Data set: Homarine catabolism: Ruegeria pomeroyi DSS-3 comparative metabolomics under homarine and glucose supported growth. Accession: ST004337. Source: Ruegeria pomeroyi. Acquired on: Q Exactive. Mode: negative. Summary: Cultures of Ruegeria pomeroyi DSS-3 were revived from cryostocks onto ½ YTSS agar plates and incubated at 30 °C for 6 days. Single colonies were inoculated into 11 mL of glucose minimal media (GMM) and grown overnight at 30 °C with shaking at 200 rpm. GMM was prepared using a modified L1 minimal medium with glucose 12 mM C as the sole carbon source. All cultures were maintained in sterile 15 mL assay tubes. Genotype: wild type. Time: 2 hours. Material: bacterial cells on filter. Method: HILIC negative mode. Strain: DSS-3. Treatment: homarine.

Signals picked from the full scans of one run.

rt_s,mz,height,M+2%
166,133.0397,5.1e4,-
167,474.2859,4.1e4,-
167,118.9258,3.6e4,-
167,236.1246,3.3e4,-
168,152.0457,4.8e4,-
169,125.0346,1.4e5,-
169,108.0556,7.5e4,-
170,67.0289,5.6e4,-
170,84.0191,5.1e4,-
170,164.0457,4.0e4,-
170,157.0114,3.3e4,-
171,61.0146,6.0e4,-
171,72.9919,3.8e4,-
171,157.0862,3.7e4,-
172,221.1543,1.3e5,-
172,117.0182,6.5e4,-
172,71.0126,4.6e4,-
173,235.1212,1.9e5,-
173,92.0494,6.7e4,-
173,226.9162,3.9e4,-
173,211.2770,3.3e4,-
175,94.0286,4.1e4,-
175,339.1999,3.8e4,-
175,135.9701,3.5e4,-
175,61.0139,6.1e4,-
175,117.0546,4.6e4,-
176,310.9021,3.9e4,-
177,171.1019,5.4e4,-
177,248.0799,4.9e4,-
177,132.0193,3.6e4,-
177,84.0443,3.6e4,-
178,473.2826,1.2e5,-
178,61.0268,4.3e4,-
178,82.9598,4.1e4,-
178,258.9211,3.6e4,-
178,337.3304,3.1e4,-
178,283.6298,3.1e4,-
179,206.1626,5.8e4,-
179,85.0395,4.6e4,-
179,157.0114,3.8e4,-
180,108.9951,4.5e4,-
180,313.9311,3.7e4,-
181,61.0042,5.2e4,-
182,107.0433,2.6e5,-
182,110.0348,2.5e5,-
182,136.0506,2.4e5,-
182,121.0509,2.4e5,-
182,131.0353,1.9e5,-
182,150.0664,1.9e5,-
182,118.0399,1.9e5,-
182,159.0667,1.8e5,-
182,66.0085,1.8e5,-
182,130.0400,1.8e5,-
182,111.0552,1.7e5,-
182,122.0349,1.6e5,-
182,175.0619,1.2e5,-
182,173.0825,1.2e5,-
182,135.0666,1.2e5,-
182,76.9868,1.2e5,-
182,108.0192,1.0e5,-
182,67.0289,9.6e4,-
182,162.0777,9.3e4,-
182,116.0243,8.3e4,-
182,84.0192,6.2e4,-
182,165.0773,5.1e4,-
182,226.9125,4.8e4,-
182,151.0616,4.5e4,-
182,115.0139,3.9e4,-
184,61.0164,9.5e4,-
184,107.0370,4.1e4,-
184,61.0262,4.1e4,-
184,110.0237,3.7e4,-
186,61.0018,9.4e4,-
186,164.0456,5.7e4,-
187,152.0456,5.3e4,-
187,139.0503,4.4e4,-
187,61.0097,4.3e4,-
187,258.9211,3.1e4,-
188,87.0187,4.4e4,-
189,98.0236,1.3e5,-
189,141.0006,7.9e4,-
189,226.9088,4.8e4,-
189,121.0033,3.4e4,-
189,84.0272,3.1e4,-
190,105.0446,2.8e5,-
190,134.0350,2.2e5,-
190,148.0507,2.1e5,-
190,159.0668,2.1e5,-
190,133.0510,2.0e5,-
190,171.0667,1.8e5,-
190,186.0778,1.6e5,-
190,147.0667,1.6e5,-
190,157.0511,1.5e5,-
190,144.0558,9.1e4,-
190,198.0780,8.4e4,-
190,202.0727,7.9e4,-
190,161.0824,6.2e4,-
190,123.0189,5.5e4,-
190,161.0459,5.0e4,-
190,187.0619,4.6e4,-
